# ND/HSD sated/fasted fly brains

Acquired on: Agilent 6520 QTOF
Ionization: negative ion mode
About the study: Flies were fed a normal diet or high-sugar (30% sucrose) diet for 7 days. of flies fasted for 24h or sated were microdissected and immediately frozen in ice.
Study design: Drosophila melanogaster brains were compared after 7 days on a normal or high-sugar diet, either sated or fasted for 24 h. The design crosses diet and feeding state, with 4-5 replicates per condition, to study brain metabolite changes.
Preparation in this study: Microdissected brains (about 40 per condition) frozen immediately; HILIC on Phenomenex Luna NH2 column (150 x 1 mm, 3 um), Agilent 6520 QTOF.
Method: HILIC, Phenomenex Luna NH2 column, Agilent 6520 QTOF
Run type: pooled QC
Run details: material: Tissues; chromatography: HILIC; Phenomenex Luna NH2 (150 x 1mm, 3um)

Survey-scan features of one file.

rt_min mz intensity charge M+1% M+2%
12.48 344.981 3.0e3 - - -
12.50 1040.037 1.3e4 1 26 -
12.53 533.010 2.6e3 - - -
12.57 173.000 5.7e3 - - -
12.60 210.081 4.0e3 - - -
12.60 451.016 3.5e3 - - -
12.60 186.037 2.9e3 - - -
12.62 128.076 2.4e4 1 6 -
12.62 287.016 4.8e3 - - -
12.62 150.058 3.9e3 - - -
12.62 434.987 2.9e3 - - -
12.63 128.035 2.5e4 1 6 -
12.63 142.020 6.2e3 - - -
12.63 118.969 3.3e3 - - -
12.63 280.970 3.0e3 - - -
12.65 427.015 4.0e3 - - -
12.65 150.017 3.7e3 - - -
12.65 210.038 3.2e3 - - -
12.70 263.011 3.7e3 - - -
12.70 232.924 2.9e3 - - -
12.73 450.976 4.1e3 - - -
12.75 352.861 3.0e3 - - -
12.77 328.983 1.2e4 1 13 -
12.83 434.947 3.4e3 - - -
12.87 368.975 6.3e3 - - -
12.87 286.973 6.0e3 - - -
12.88 246.980 1.3e4 1 8 -
12.88 310.932 2.7e3 - - -
12.90 176.983 1.3e4 - - -
12.95 270.940 4.9e3 - - -
12.95 352.944 4.8e3 - - -
12.97 204.970 4.7e3 - - -
12.98 1040.042 1.6e4 - - -
13.05 1040.041 1.5e4 1 28 -
13.05 806.987 4.6e3 - - -
13.08 280.968 2.5e3 - - -
13.10 400.867 2.7e3 - - -
13.18 334.895 2.6e3 - - -
13.22 294.902 4.8e3 - - -
13.32 228.931 3.3e3 - - -
